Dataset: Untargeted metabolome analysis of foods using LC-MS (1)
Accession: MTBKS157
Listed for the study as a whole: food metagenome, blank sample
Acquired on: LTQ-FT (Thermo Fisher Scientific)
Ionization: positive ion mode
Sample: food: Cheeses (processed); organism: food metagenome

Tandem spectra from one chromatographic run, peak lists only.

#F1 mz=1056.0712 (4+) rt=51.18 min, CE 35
main peaks: m/z 1935.2208 / 1942.2302 / 1946.0765 / 1956.4777 / 1966.2450 / 1975.6229 / 1995.3679
other peaks: m/z 638.4980 / 988.7969 / 1034.1152 / 1037.5958 / 1141.6279 / 1326.3673 / 1464.1757 / 1472.8298 / 1499.5883 / 1906.6278 / 1934.4963 / 1940.3552 / 1949.0319 / 1960.4407 / 1970.5648 / 1974.3606 / 1977.5774 / 1979.0267 / 1981.9628 / 1984.0399 / 1985.0897

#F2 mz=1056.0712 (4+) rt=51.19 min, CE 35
main peaks: m/z 1858.7365 / 1935.6703 / 1975.3430
other peaks: m/z 583.5219 / 809.7588 / 842.0607 / 908.5488 / 997.9915 / 1026.7156 / 1033.3711 / 1825.5297 / 1846.2233 / 1878.0070 / 1884.7828 / 1888.5955 / 1898.1985 / 1904.0715 / 1913.0726 / 1919.1349 / 1940.2693 / 1956.5037 / 1970.0988 / 1972.5663 / 1973.6537 / 1976.7454 / 1987.3165 / 1988.9813 / 1993.8483

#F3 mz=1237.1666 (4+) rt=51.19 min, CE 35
main peaks: m/z 1950.1862 / 1964.8451 / 1973.3269
other peaks: m/z 1805.1204 / 1829.1647 / 1859.0037 / 1883.5616 / 1888.0507 / 1889.1564 / 1890.4203 / 1920.0565 / 1936.6516 / 1939.1599 / 1943.8934 / 1959.7828 / 1981.8800 / 1982.7777 / 1989.6438 / 1990.7640 / 1992.6447 / 1994.4916 / 1997.8929

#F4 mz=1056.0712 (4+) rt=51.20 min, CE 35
main peaks: m/z 1873.3713 / 1913.3351 / 1967.1849 / 1993.8251
other peaks: m/z 455.2973 / 475.2685 / 583.4371 / 809.5590 / 880.6080 / 908.5464 / 941.8079 / 1039.7988 / 1040.8008 / 1706.5740 / 1708.8890 / 1879.2825 / 1886.7831 / 1919.9149 / 1942.2936 / 1942.9491 / 1949.7533 / 1950.5885 / 1970.1345 / 1971.3683 / 1985.3108 / 1988.0421 / 1992.4972 / 1994.6254

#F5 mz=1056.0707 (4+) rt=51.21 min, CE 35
main peaks: m/z 1908.7581 / 1939.2831 / 1964.0228 / 1970.1853
other peaks: m/z 1027.7457 / 1734.4041 / 1860.5775 / 1882.2291 / 1890.5316 / 1913.1681 / 1931.3661 / 1934.1287 / 1936.7200 / 1942.4725 / 1947.6698 / 1953.1672 / 1961.7870 / 1965.9001 / 1966.9601 / 1974.3248 / 1976.0798 / 1978.2030 / 1979.7172 / 1982.9700 / 1984.3270 / 1988.2933 / 1994.0721 / 1995.2469

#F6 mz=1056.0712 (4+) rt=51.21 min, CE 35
main peaks: m/z 1836.8627 / 1910.1508 / 1960.9615 / 1988.9127 / 1996.3126
other peaks: m/z 583.6455 / 809.2847 / 908.5581 / 1021.4880 / 1474.7936 / 1796.8453 / 1875.9530 / 1920.6366 / 1927.4960 / 1933.8431 / 1942.5618 / 1953.1888 / 1956.5880 / 1966.9607 / 1971.0065 / 1980.5260 / 1983.4856 / 1987.2870 / 1991.2311 / 1995.6683 / 1997.0680 / 1999.2590

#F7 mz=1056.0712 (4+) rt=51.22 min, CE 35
main peaks: m/z 1859.5619 / 1931.8538 / 1987.2855 / 1989.7855 / 1996.1252 / 1999.6891
other peaks: m/z 997.3184 / 1038.8928 / 1787.7439 / 1837.5964 / 1848.3307 / 1872.3162 / 1891.4803 / 1907.4539 / 1918.0326 / 1919.1086 / 1923.0905 / 1943.1515 / 1943.7834 / 1948.4099 / 1953.7374 / 1954.6053 / 1962.2443 / 1971.0338 / 1977.2440 / 1985.2629 / 1988.0331 / 1995.2482

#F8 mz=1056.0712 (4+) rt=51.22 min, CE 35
main peaks: m/z 1959.1044
other peaks: m/z 453.0596 / 475.1412 / 583.5145 / 809.4089 / 880.6727 / 890.4969 / 891.5988 / 908.4832 / 1880.0865 / 1891.6232 / 1917.8827 / 1925.7977 / 1930.6798 / 1948.0471 / 1955.0018 / 1968.7253 / 1973.0394 / 1981.8756 / 1987.4061 / 1990.5428 / 1995.0675

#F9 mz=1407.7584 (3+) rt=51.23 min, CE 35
main peaks: m/z 1901.5580 / 1919.0236 / 1953.9708 / 1968.8715 / 1971.5951 / 1980.4968 / 1993.4791 / 1997.2843
other peaks: m/z 1295.2006 / 1391.7329 / 1861.9515 / 1865.0238 / 1884.9237 / 1907.5985 / 1923.0216 / 1925.2064 / 1942.8551 / 1947.6805 / 1949.0780 / 1951.3616 / 1960.8527 / 1966.1917 / 1975.6290 / 1977.3943 / 1979.6389 / 1984.9862 / 1995.6371 / 1999.6422

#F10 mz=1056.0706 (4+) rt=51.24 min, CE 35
main peaks: m/z 1935.1017 / 1937.8668 / 1960.2703 / 1967.8762
other peaks: m/z 940.6421 / 997.4165 / 1022.9514 / 1033.4843 / 1472.8545 / 1474.0355 / 1703.0143 / 1760.7704 / 1838.5155 / 1841.6693 / 1880.6669 / 1885.8700 / 1917.6912 / 1927.7081 / 1948.8503 / 1950.9436 / 1977.9996 / 1987.7938 / 1990.7426 / 1994.6140 / 1996.9015

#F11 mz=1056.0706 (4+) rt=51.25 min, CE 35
main peaks: m/z 1906.5862 / 1931.0096 / 1969.1207 / 1973.3785 / 1995.3954 / 1997.7610
other peaks: m/z 908.4178 / 1820.6134 / 1873.2787 / 1878.3376 / 1903.3312 / 1911.3341 / 1915.0143 / 1922.6946 / 1927.7675 / 1932.0559 / 1934.0541 / 1942.2731 / 1948.3557 / 1949.0642 / 1952.1544 / 1959.6129 / 1971.7562 / 1981.2751 / 1986.2834 / 1988.6067 / 1992.2112 / 1993.9991

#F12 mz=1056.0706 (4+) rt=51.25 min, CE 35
main peaks: m/z 1980.3074 / 1997.9431
other peaks: m/z 583.4691 / 809.5510 / 908.5681 / 1863.1033 / 1874.6824 / 1889.1091 / 1918.3694 / 1934.4617 / 1939.0842 / 1951.1788 / 1955.3500 / 1967.6105 / 1969.5437 / 1970.2333 / 1973.4567 / 1983.2831 / 1988.1156 / 1988.9698 / 1991.0027 / 1999.6576

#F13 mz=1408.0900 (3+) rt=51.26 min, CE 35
main peaks: m/z 1774.1132 / 1882.9293 / 1951.2208 / 1978.0941 / 1979.0277 / 1982.9744 / 1987.2931 / 1988.8248 / 1990.4327
other peaks: m/z 1826.0096 / 1835.9943 / 1865.0623 / 1881.4485 / 1894.9764 / 1903.9369 / 1920.7581 / 1928.1586 / 1944.2673 / 1965.6935 / 1966.7206 / 1971.2335 / 1971.8788 / 1979.7902 / 1982.1952 / 1984.0243 / 1992.5935 / 1993.4989 / 1995.7218

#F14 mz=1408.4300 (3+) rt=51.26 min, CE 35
main peaks: m/z 1816.6893 / 1931.3312 / 1971.7317 / 1982.3287 / 1983.4100 / 1989.6788 / 1994.2858 / 1995.8093
other peaks: m/z 1773.1204 / 1805.6868 / 1834.2821 / 1862.1478 / 1872.7191 / 1907.9436 / 1919.6825 / 1926.9852 / 1937.0270 / 1938.9144 / 1942.9655 / 1943.7250 / 1948.9680 / 1951.6014 / 1964.9296 / 1967.4159 / 1979.0221 / 1986.5344 / 1988.3141 / 1998.1859

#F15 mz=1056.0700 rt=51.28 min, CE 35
main peaks: m/z 522.4086 / 634.6234 / 748.3466 / 872.4116 / 901.4520 / 941.7660 / 942.8878 / 958.5734 / 970.7847
other peaks: m/z 535.2338 / 709.6185 / 743.8265 / 811.3293 / 890.4189 / 994.7324

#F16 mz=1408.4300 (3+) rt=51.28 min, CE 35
main peaks: m/z 1733.7540 / 1880.4843 / 1974.4760 / 1975.3402 / 1979.2555 / 1995.8420 / 1998.0983
other peaks: m/z 1330.6160 / 1454.6438 / 1495.6698 / 1504.3158 / 1795.9276 / 1813.9226 / 1899.9060 / 1902.4934 / 1907.9169 / 1913.4698 / 1931.1566 / 1939.4734 / 1945.5060 / 1952.2145 / 1953.1361 / 1960.6399 / 1962.8334 / 1977.7131 / 1989.8439 / 1993.8182 / 1994.5471

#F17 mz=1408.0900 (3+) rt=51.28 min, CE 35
main peaks: m/z 1896.1481 / 1938.7604 / 1954.2311 / 1974.8156 / 1989.9584
other peaks: m/z 1802.9767 / 1813.0463 / 1822.4508 / 1889.8849 / 1914.4603 / 1919.2903 / 1933.8717 / 1939.6449 / 1941.1317 / 1946.9226 / 1950.9552 / 1958.1241 / 1960.2528 / 1961.2477 / 1964.1223 / 1965.9193 / 1976.8040 / 1977.4304 / 1979.5426 / 1982.5533 / 1984.3210 / 1985.7400 / 1993.7375

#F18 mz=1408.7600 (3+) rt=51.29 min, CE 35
main peaks: m/z 1937.1078 / 1957.1779 / 1977.8915 / 1984.9291 / 1989.0094
other peaks: m/z 1214.6866 / 1353.8604 / 1616.1584 / 1828.3802 / 1868.2462 / 1870.9075 / 1888.5271 / 1898.6208 / 1907.3533 / 1920.4474 / 1929.6620 / 1930.4744 / 1938.1693 / 1943.8665 / 1954.8557 / 1966.6368 / 1982.0634 / 1986.9481 / 1990.5355 / 1992.2882 / 1995.1136 / 1998.7203 / 1999.8258

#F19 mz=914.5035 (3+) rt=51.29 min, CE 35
main peaks: m/z 1976.2375 / 1984.7870 / 1988.5590 / 1998.6111
other peaks: m/z 1753.2316 / 1873.7327 / 1900.9274 / 1925.7346 / 1946.4071 / 1954.7878 / 1964.9210 / 1971.1697 / 1974.7067 / 1980.5304 / 1982.0319 / 1993.0363 / 1993.9989 / 1996.1520

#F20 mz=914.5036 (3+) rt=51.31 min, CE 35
main peaks: m/z 1761.9149 / 1964.5660
other peaks: m/z 1801.7281 / 1847.8499 / 1849.6686 / 1870.3737 / 1880.7491 / 1896.9113 / 1909.7527 / 1911.3241 / 1916.0315 / 1939.0822 / 1954.7819 / 1958.3503 / 1963.4583 / 1967.4768 / 1970.0458 / 1972.7477 / 1984.5530 / 1996.3127 / 1997.2415 / 1999.7565

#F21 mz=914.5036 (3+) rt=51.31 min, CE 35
main peaks: m/z 653.3605 / 843.1342 / 865.0222 / 1032.6750 / 1057.5375 / 1949.3268 / 1962.3422 / 1971.9388 / 1992.6000 / 1994.4872
other peaks: m/z 970.7361 / 1033.7012 / 1044.9600 / 1045.6990 / 1058.5889 / 1134.4519 / 1296.9427 / 1775.5544 / 1895.4114 / 1914.1915 / 1932.2385 / 1939.1467 / 1940.4622 / 1941.9933 / 1971.2811 / 1972.6617 / 1974.3419 / 1978.6852

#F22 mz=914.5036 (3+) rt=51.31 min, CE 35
main peaks: m/z 1950.0974 / 1954.0739 / 1983.9071
other peaks: m/z 653.2917 / 816.1442 / 833.8865 / 842.9729 / 864.8163 / 1032.5081 / 1044.9442 / 1057.6072 / 1134.1272 / 1817.4691 / 1837.7516 / 1838.9366 / 1869.2277 / 1871.1565 / 1874.1311 / 1879.6635 / 1890.9744 / 1927.2889 / 1928.7465 / 1943.0177 / 1970.9598 / 1978.4247 / 1990.4135 / 1991.3390 / 1997.7379

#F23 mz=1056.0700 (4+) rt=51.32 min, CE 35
main peaks: m/z 1963.4064 / 1974.9039 / 1981.6622 / 1989.7513
other peaks: m/z 940.4060 / 996.3590 / 1029.0732 / 1153.1680 / 1263.5625 / 1817.1981 / 1841.2963 / 1906.5912 / 1907.8558 / 1916.8285 / 1921.1858 / 1937.9293 / 1946.7911 / 1949.6155 / 1950.8217 / 1957.6526 / 1971.0016 / 1976.5852 / 1977.5803 / 1978.5740 / 1982.5729 / 1985.7209 / 1988.4235 / 1996.8704

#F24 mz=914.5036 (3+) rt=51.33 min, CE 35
main peaks: m/z 653.3562 / 843.1783 / 865.0898 / 970.7446 / 1032.6101 / 1044.9590 / 1045.6443 / 1057.5853 / 1058.5833 / 1134.3772 / 1890.7245 / 1939.9125 / 1954.9426 / 1961.2064
other peaks: m/z 475.3157 / 635.3902 / 654.4661 / 793.3500 / 859.0960 / 933.5910 / 1033.5864 / 1297.0380 / 1614.9103 / 1615.8634 / 1957.1654 / 1971.0627 / 1978.7130 / 1988.2689

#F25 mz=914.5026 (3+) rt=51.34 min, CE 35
main peaks: m/z 1891.9498 / 1959.4855 / 1982.0750 / 1993.7220 / 1999.9667
other peaks: m/z 740.5613 / 843.4522 / 1730.3434 / 1847.7867 / 1905.4764 / 1908.2942 / 1919.6068 / 1922.4337 / 1926.3339 / 1936.6437 / 1945.3766 / 1946.6345 / 1957.0774 / 1968.1112 / 1974.8318 / 1976.0343 / 1984.6691 / 1988.8527 / 1989.7258 / 1991.6757 / 1995.1940 / 1996.4918 / 1997.8011

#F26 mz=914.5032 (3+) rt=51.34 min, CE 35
main peaks: m/z 653.3722 / 842.9175 / 864.8721 / 970.6406 / 1032.5962 / 1045.3376 / 1057.5769 / 1134.0691 / 1895.4680 / 1951.3557 / 1985.9039 / 1986.9753 / 1996.3341
other peaks: m/z 635.4059 / 654.3941 / 843.6000 / 1033.5845 / 1044.6760 / 1058.5905 / 1134.7263 / 1296.5936 / 1614.9203 / 1684.7932 / 1964.2067 / 1976.0393 / 1976.8309 / 1988.1560 / 1989.7483

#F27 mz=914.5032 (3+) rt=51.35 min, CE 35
main peaks: m/z 1923.2737 / 1938.9003 / 1968.6010 / 1978.5363 / 1979.4808
other peaks: m/z 1846.3116 / 1847.0798 / 1900.4652 / 1906.1002 / 1913.7605 / 1916.7460 / 1929.4469 / 1932.9998 / 1943.6473 / 1950.3561 / 1954.9515 / 1960.6896 / 1964.2032 / 1965.3713 / 1976.5559 / 1977.4132 / 1981.5271 / 1984.0516 / 1990.0574 / 1990.6578 / 1995.1378 / 1997.4269 / 1998.9631

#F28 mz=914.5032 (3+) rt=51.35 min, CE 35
main peaks: m/z 653.4037 / 843.1419 / 864.9532 / 1032.6018 / 1045.2612 / 1057.5670 / 1058.5787
other peaks: m/z 475.3214 / 635.4702 / 654.4473 / 793.4321 / 834.3209 / 859.0583 / 933.5805 / 960.6063 / 970.7456 / 1033.6255 / 1134.0762 / 1134.6897 / 1156.4917 / 1297.0585 / 1614.8124 / 1615.8864 / 1713.1771 / 1749.0883 / 1993.7395 / 1995.5680 / 1998.0743

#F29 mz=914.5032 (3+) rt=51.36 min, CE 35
main peaks: m/z 653.3204 / 654.3846 / 843.3214 / 844.0374 / 865.2612 / 1045.4609 / 1046.2097 / 1057.5647 / 1058.5719 / 1872.9031 / 1947.2854 / 1970.8478 / 1989.7045 / 1990.9188
other peaks: m/z 635.5281 / 1032.6587 / 1033.7339 / 1059.6261 / 1134.5150 / 1893.8605 / 1920.3821 / 1926.6073 / 1963.4924 / 1967.1219 / 1977.0725 / 1985.6368 / 1992.7473 / 1996.7748

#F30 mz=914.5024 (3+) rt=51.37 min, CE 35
main peaks: m/z 653.3858 / 843.0560 / 864.8416 / 1032.6167 / 1045.1750 / 1057.5862 / 1134.0930 / 1949.0209
other peaks: m/z 475.3140 / 635.4196 / 636.3819 / 654.4422 / 793.4904 / 833.9852 / 858.9374 / 960.6968 / 970.4658 / 1033.6494 / 1058.6755 / 1134.7974 / 1156.6248 / 1296.9056 / 1614.8469 / 1684.8787 / 1865.0706 / 1951.7208 / 1958.2650 / 1975.1824

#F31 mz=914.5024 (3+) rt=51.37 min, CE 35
main peaks: m/z 1846.8064 / 1919.5209 / 1924.0618 / 1934.4786 / 1943.7289 / 1953.5055 / 1976.2965 / 1990.7981 / 1993.2828 / 1995.3844 / 1997.0031 / 1999.8606
other peaks: m/z 474.3649 / 1822.7650 / 1898.3480 / 1911.6560 / 1929.6119 / 1946.7644 / 1950.6614 / 1951.5619 / 1958.6256 / 1965.2836 / 1969.5592 / 1971.3723 / 1973.8875 / 1978.5496 / 1985.6820 / 1997.9252

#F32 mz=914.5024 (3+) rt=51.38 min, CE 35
main peaks: m/z 653.3781 / 843.2283 / 865.0164 / 1032.5735 / 1045.3508 / 1057.6404 / 1058.5737 / 1134.4810 / 1971.7357
other peaks: m/z 475.2565 / 635.4650 / 636.4337 / 654.4731 / 858.8745 / 891.8361 / 970.7579 / 1033.6620 / 1070.3909 / 1156.7112 / 1297.0437 / 1614.8344 / 1684.8147 / 1685.8627 / 1939.2980 / 1980.9172 / 1981.8749 / 1989.5421 / 1991.2853

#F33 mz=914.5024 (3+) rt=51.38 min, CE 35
main peaks: m/z 653.3885 / 843.1246 / 865.2986 / 1947.6049 / 1969.6920
other peaks: m/z 475.2635 / 635.4184 / 636.5309 / 654.4977 / 794.1431 / 843.9396 / 859.4958 / 970.9089 / 1032.5890 / 1033.6941 / 1045.3333 / 1046.0741 / 1057.5974 / 1058.5577 / 1059.5405 / 1134.8898 / 1297.5308 / 1685.4845 / 1928.6804 / 1957.5436 / 1978.4504 / 1986.8411 / 1996.3727

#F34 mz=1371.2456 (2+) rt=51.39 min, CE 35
main peaks: m/z 1940.9998 / 1973.9001 / 1998.3689
other peaks: m/z 653.4219 / 1057.6138 / 1684.9503 / 1736.5105 / 1798.0944 / 1834.7518 / 1879.3894 / 1903.5277 / 1915.3004 / 1918.0920 / 1928.5253 / 1945.5909 / 1951.4330 / 1953.8538 / 1966.2542 / 1971.0111 / 1972.0807 / 1980.6941 / 1981.7605 / 1983.5675 / 1988.6718 / 1991.7042 / 1994.3108 / 1996.5697 / 1999.2706

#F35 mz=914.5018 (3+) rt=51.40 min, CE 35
main peaks: m/z 653.3622 / 654.3488 / 843.2899 / 844.1028 / 865.3649 / 1032.5933 / 1033.6387 / 1045.4468 / 1046.1272 / 1057.5444 / 1058.6151 / 1135.1335 / 1867.0081 / 1945.1141 / 1963.0746 / 1980.7892 / 1992.8127 / 1993.7648
other peaks: m/z 793.9625 / 970.8734 / 971.7073 / 1034.7090 / 1059.6658 / 1685.8461 / 1939.2013 / 1957.8455 / 1997.3630 / 1998.7545

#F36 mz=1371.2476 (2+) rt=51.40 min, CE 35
main peaks: m/z 1990.2864 / 1998.1932
other peaks: m/z 653.3384 / 1057.5516 / 1666.9547 / 1684.7638 / 1784.2467 / 1794.6061 / 1878.2948 / 1921.0450 / 1940.1810 / 1955.7478 / 1956.9890 / 1963.4890 / 1969.9709 / 1977.2185 / 1978.6183 / 1980.2843 / 1981.5120 / 1982.6163 / 1988.6492 / 1993.3038 / 1994.2941 / 1996.7239

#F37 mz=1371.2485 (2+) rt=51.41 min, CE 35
main peaks: m/z 1971.0785 / 1973.8694 / 1982.7888 / 1993.6439
other peaks: m/z 1057.6648 / 1255.6019 / 1353.2266 / 1585.7252 / 1667.1327 / 1684.4926 / 1799.3712 / 1882.9139 / 1892.9410 / 1900.7767 / 1902.4226 / 1913.1266 / 1936.6534 / 1940.1975 / 1953.2496 / 1958.7039 / 1961.6863 / 1977.1495 / 1979.5754 / 1986.6604 / 1988.9701 / 1992.1776 / 1996.4934 / 1997.5017

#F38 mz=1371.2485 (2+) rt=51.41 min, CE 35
main peaks: m/z 1916.9001 / 1976.4969 / 1981.7635 / 1989.1818
other peaks: m/z 1836.0836 / 1838.2157 / 1881.0983 / 1897.2618 / 1912.0214 / 1914.1956 / 1918.6576 / 1925.4500 / 1940.3092 / 1957.8300 / 1960.1630 / 1963.9030 / 1971.0414 / 1971.7576 / 1974.3772 / 1975.8694 / 1984.2596 / 1997.7626 / 1998.8855

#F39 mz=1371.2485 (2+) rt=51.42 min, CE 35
main peaks: m/z 1926.9786 / 1971.6127 / 1992.4724
other peaks: m/z 1785.1101 / 1809.9651 / 1813.7670 / 1821.3898 / 1837.5271 / 1849.7504 / 1860.8390 / 1903.2020 / 1912.6053 / 1915.6364 / 1920.6642 / 1924.8173 / 1929.7946 / 1944.4554 / 1949.3059 / 1950.7233 / 1955.6674 / 1959.3732 / 1963.4836 / 1969.6086 / 1974.8126 / 1990.2467 / 1993.3539 / 1996.2946 / 1998.6810

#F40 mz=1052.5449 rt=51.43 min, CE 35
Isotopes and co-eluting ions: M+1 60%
main peaks: m/z 735.3951 / 806.4493 / 887.4281
other peaks: m/z 326.2371 / 471.3155 / 491.3174 / 562.3235 / 570.4210 / 788.5461 / 859.5361 / 869.4506 / 1034.6361

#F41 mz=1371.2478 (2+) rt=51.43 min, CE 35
main peaks: m/z 1918.6584 / 1930.4802 / 1950.4376 / 1961.7654 / 1973.8129 / 1989.9777 / 1998.3942
other peaks: m/z 1688.1969 / 1896.7880 / 1905.9891 / 1911.4846 / 1914.4799 / 1920.7950 / 1929.2675 / 1932.5074 / 1935.0613 / 1935.7325 / 1942.0144 / 1943.1906 / 1944.5277 / 1948.9850 / 1955.5702 / 1962.5428 / 1965.3734 / 1969.1539 / 1976.9303 / 1980.7792 / 1982.6687

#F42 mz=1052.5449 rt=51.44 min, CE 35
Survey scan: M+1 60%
main peaks: m/z 735.3702 / 736.4276 / 806.4070 / 887.4446 / 888.5262
other peaks: m/z 471.2470 / 491.2842 / 492.2362 / 542.3146 / 562.2897 / 570.3010 / 571.4060 / 641.4539 / 788.4077 / 789.3904 / 807.4430 / 869.4147 / 1034.4583 / 1035.4243

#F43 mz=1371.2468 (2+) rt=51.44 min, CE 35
main peaks: m/z 1940.7714 / 1942.5599 / 1985.4208 / 1999.3978
other peaks: m/z 1684.9547 / 1820.2653 / 1854.0197 / 1855.0206 / 1858.1906 / 1858.9884 / 1868.4384 / 1883.2548 / 1893.8894 / 1899.3870 / 1912.9026 / 1924.8810 / 1934.5775 / 1950.1075 / 1952.9025 / 1957.6223 / 1968.6383 / 1970.0294 / 1983.0427 / 1983.8146 / 1988.1407 / 1989.5364 / 1991.1228 / 1998.1747

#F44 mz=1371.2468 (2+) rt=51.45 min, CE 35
main peaks: m/z 1858.4442 / 1860.8981 / 1874.8942 / 1886.6984 / 1894.7811 / 1947.9117 / 1964.6998 / 1990.3230 / 1991.0079 / 1994.0035
other peaks: m/z 1733.9283 / 1850.9191 / 1867.7401 / 1868.6628 / 1905.4801 / 1935.0382 / 1936.7946 / 1939.0236 / 1955.9695 / 1957.5286 / 1959.3141 / 1960.1482 / 1963.7419 / 1968.0505 / 1975.4293 / 1980.1951 / 1981.0519 / 1997.6454

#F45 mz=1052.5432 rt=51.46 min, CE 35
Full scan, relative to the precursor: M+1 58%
main peaks: m/z 735.4100 / 806.4265 / 887.4927
other peaks: m/z 326.2154 / 471.2914 / 491.2424 / 562.3876 / 570.3429 / 641.3992 / 643.4387 / 788.4622 / 859.5812 / 869.5383 / 1034.4841

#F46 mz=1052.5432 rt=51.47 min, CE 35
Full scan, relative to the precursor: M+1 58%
main peaks: m/z 735.4071 / 736.5024 / 806.4572 / 887.4546 / 888.4810
other peaks: m/z 326.1643 / 471.3412 / 491.3253 / 492.4102 / 562.3666 / 563.4562 / 570.3171 / 571.3611 / 788.4575 / 789.4211 / 807.5016 / 869.5129 / 1034.5425 / 1035.5592

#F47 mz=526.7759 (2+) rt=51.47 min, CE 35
main peaks: m/z 491.2989 / 562.2756 / 735.4711 / 788.4623 / 887.4487
other peaks: m/z 166.0562 / 247.1099 / 265.2054 / 318.1369 / 430.3623 / 444.2572 / 534.3210 / 638.3956 / 806.5561 / 935.4870

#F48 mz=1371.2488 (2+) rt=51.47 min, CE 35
main peaks: m/z 1943.9454 / 1956.4723 / 1963.7262 / 1984.7570
other peaks: m/z 1222.3866 / 1667.8062 / 1837.7429 / 1879.6697 / 1883.4171 / 1909.7411 / 1927.1552 / 1931.0995 / 1934.4456 / 1935.7926 / 1939.2950 / 1943.0027 / 1958.8519 / 1964.5511 / 1968.3702 / 1976.7039 / 1979.4719 / 1980.5787 / 1983.5128 / 1986.0463 / 1987.2136 / 1990.0846 / 1992.1581 / 1993.6467

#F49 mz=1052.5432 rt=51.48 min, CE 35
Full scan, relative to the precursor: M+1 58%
main peaks: m/z 735.3827 / 736.3946 / 737.3983 / 807.4456 / 888.4662 / 889.4573
other peaks: m/z 326.1125 / 471.2495 / 491.3024 / 492.3133 / 493.3236 / 562.3577 / 563.3944 / 570.4274 / 571.3805 / 572.3585 / 642.3890 / 788.4026 / 789.4507 / 790.3552 / 806.4583 / 808.4573 / 860.4561 / 861.5684 / 870.4131 / 887.5184 / 1035.5684 / 1036.4879

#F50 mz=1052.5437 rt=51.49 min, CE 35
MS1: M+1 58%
main peaks: m/z 735.4061 / 806.4875 / 887.4601
other peaks: m/z 326.2108 / 471.2422 / 491.3706 / 542.3025 / 562.3663 / 570.4354 / 641.4177 / 643.4411 / 788.5149 / 869.4421 / 1034.5840

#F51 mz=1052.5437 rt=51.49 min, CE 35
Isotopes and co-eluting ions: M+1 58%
main peaks: m/z 735.4460 / 736.4264 / 806.3586 / 887.4539
other peaks: m/z 471.2916 / 491.3139 / 492.3713 / 562.3658 / 570.3453 / 571.4535 / 717.4634 / 788.4849 / 789.4449 / 807.5298 / 859.5948 / 888.4510 / 1034.5596
